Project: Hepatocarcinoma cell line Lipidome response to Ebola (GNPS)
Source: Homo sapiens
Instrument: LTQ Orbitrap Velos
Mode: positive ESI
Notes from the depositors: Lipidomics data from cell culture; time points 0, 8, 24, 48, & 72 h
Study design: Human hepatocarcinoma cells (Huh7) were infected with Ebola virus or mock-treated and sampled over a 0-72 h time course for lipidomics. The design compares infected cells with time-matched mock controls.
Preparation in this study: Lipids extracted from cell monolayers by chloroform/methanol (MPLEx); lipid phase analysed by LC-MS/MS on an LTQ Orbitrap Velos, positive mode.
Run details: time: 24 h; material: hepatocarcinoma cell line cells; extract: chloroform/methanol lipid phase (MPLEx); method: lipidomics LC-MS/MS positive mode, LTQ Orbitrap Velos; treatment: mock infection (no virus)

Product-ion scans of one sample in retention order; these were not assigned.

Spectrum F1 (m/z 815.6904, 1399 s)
strong (>30%): 184.051
medium (5-30%): 185.040 186.035 797.797 815.690
weak (<5%): 796.781

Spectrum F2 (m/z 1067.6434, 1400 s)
strong (>30%): 843.395 899.457 955.520
medium (5-30%): 787.333 1011.582

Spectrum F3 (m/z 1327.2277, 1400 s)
strong (>30%): 1189.203 1276.677 1277.356 1292.916
medium (5-30%): 777.746 835.681 1013.205 1100.257 1101.161 1115.146 1152.075 1188.484 1203.546 1204.465 1205.283 1220.463 1221.255 1311.433

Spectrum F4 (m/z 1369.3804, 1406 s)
strong (>30%): 355.086 429.107 503.142 1334.753 1335.500
medium (5-30%): 280.827 341.093 342.193 356.002 357.126 430.118 431.168 447.217 505.153 579.187 1113.538 1330.253 1333.768

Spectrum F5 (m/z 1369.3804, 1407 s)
strong (>30%): 355.148 429.152 1333.325 1334.401
medium (5-30%): 325.870 341.138 342.010 356.175 371.296 430.237 503.202 504.146 833.252 837.004 947.261 1096.495 1206.583 1306.900

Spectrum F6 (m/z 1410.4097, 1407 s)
strong (>30%): 626.442 660.456 778.653 1109.894 1110.763 1115.696 1352.184 1353.236
medium (5-30%): 809.941 847.494 1218.970 1249.091 1347.315 1355.850

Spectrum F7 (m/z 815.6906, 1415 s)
strong (>30%): 184.045
medium (5-30%): 185.040 186.063 797.820
weak (<5%): 796.905

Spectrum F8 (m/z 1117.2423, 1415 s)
strong (>30%): 907.181 981.096 995.115 1010.575 1011.257 1069.264 1083.309 1085.334
medium (5-30%): 614.714 632.701 835.808 847.089 893.192 980.263 994.246 1082.622 1100.038 1101.051

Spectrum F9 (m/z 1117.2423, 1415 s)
strong (>30%): 980.266 994.371 1009.613 1010.390 1068.324 1082.456
medium (5-30%): 835.894 891.335 892.215 906.251 979.308 993.475 1029.240 1067.238 1081.804 1084.600 1099.242 1100.224

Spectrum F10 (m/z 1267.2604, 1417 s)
strong (>30%): 1217.157 1233.374
medium (5-30%): 967.268 1055.308 1128.441 1129.410 1143.327 1217.791 1232.027 1250.261
weak (<5%): 891.925 1041.271 1181.469 1209.085

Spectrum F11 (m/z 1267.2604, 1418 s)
strong (>30%): 1216.349 1232.280
medium (5-30%): 819.723 835.273 839.623 847.272 1040.183 1054.160 1128.268 1142.277 1144.271 1179.170 1206.283 1215.468 1231.190 1248.994
weak (<5%): 452.549 860.631

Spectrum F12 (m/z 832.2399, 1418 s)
strong (>30%): 149.045 221.085 281.052 299.062 355.071
medium (5-30%): 147.066 225.043 239.095 267.000 285.010 326.967 341.018 344.977 359.029 400.986 415.038 429.089
weak (<5%): 167.056

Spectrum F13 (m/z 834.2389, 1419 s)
strong (>30%): 149.045 221.085 281.052 299.062 355.071 356.071 357.068
medium (5-30%): 225.043 239.095 282.052 283.049 285.010 300.062 301.060 341.018 359.029 415.037 417.035

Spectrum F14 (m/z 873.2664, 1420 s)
strong (>30%): 731.650 732.690 813.657 814.747 829.829 830.755
medium (5-30%): 687.629 689.669 690.651 743.730 749.686 784.659 797.797 812.578 829.166 837.552 855.001 855.980

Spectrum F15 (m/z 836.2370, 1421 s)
strong (>30%): 149.045 221.085 281.051 283.049 301.060 355.071 356.071 357.068 358.068 652.601 776.596
medium (5-30%): 222.085 223.081 282.052 299.062 359.064 417.036 653.604

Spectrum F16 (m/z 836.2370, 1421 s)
strong (>30%): 355.100 356.129 357.095 358.121 359.097 776.730 777.725
medium (5-30%): 267.017 281.126 282.063 283.029 285.141 431.138 433.182 505.205 506.203 507.187 819.428

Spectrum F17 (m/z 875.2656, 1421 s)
strong (>30%): 381.359 547.401 551.488 603.696 692.622 713.299 815.603 831.911 861.004
medium (5-30%): 184.140 249.181 271.245 321.075 506.709 539.343 624.752 691.212 816.830

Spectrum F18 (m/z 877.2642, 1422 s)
strong (>30%): 735.733 736.779 817.665 818.774 837.770
medium (5-30%): 517.440 577.583 603.599 693.589 694.771 721.190 789.014 789.970 833.098 838.896 840.079 841.464 859.786

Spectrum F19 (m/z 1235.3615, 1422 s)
strong (>30%): 1186.562 1187.463 1201.572
medium (5-30%): 342.101 355.126 356.258 429.120 430.116 431.208 503.276 505.517 594.399 828.081 837.237 837.861 1169.045 1178.971 1219.319

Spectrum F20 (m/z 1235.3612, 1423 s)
strong (>30%): 1186.181 1200.222
medium (5-30%): 282.105 341.947 355.127 370.650 372.181 429.112 430.181 503.117 510.877 828.398 1057.055 1058.762 1149.209 1150.061 1174.985 1187.359

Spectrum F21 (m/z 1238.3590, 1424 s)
strong (>30%): 431.230 581.141 1189.394
medium (5-30%): 357.182 430.326 862.674 955.017 970.930 1083.266 1164.279 1178.270 1179.129 1188.280 1190.263 1199.930 1201.850 1203.442 1220.303

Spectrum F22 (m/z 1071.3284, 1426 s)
strong (>30%): 281.029 341.044 355.136 356.180 357.098 371.143 372.118 373.065 429.179 430.118 431.132 445.143 446.287 447.221
medium (5-30%): 267.027 325.033 342.110 1015.678

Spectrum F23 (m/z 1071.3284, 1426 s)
strong (>30%): 341.052 355.054 356.130 371.145 372.156 429.117 430.080 445.167 446.197 1014.754
medium (5-30%): 267.070 281.094 325.008 342.038 519.120 520.146 761.570 1013.860

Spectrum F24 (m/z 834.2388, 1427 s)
strong (>30%): 149.045 221.085 281.052 299.062 355.071 356.071 357.068
medium (5-30%): 225.043 239.096 282.052 283.048 285.010 300.064 301.059 341.018 359.029 415.038 417.034

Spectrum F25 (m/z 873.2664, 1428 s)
strong (>30%): 812.828 813.736 814.727 829.731
medium (5-30%): 353.367 556.075 689.765 690.852 717.605 731.902 732.796 828.865 830.830 840.597 843.683 854.941 855.775 856.862

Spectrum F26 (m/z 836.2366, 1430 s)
strong (>30%): 652.602 776.595
medium (5-30%): 146.982 653.607

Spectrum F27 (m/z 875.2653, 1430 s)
strong (>30%): 815.667 816.727
medium (5-30%): 575.594 692.766 845.587 857.057

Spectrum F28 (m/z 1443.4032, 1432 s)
strong (>30%): 355.138 429.063 503.138 1407.986 1408.729 1409.436
medium (5-30%): 356.188 430.190 431.186 445.030 504.296 505.078 577.236 578.124 579.088 1038.424 1248.655 1407.083

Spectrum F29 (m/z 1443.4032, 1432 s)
strong (>30%): 355.137 356.124 429.234 430.151 503.252 1407.205 1407.898 1408.624
medium (5-30%): 341.130 360.084 445.211 504.235 622.837 821.688 1169.603 1323.554 1391.665 1406.173

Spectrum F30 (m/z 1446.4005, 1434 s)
strong (>30%): 357.217 1410.366 1411.420
medium (5-30%): 355.110 356.056 368.988 429.194 430.140 431.140 432.153 445.126 503.219 504.181 520.956 811.772 821.828 872.543 1205.646
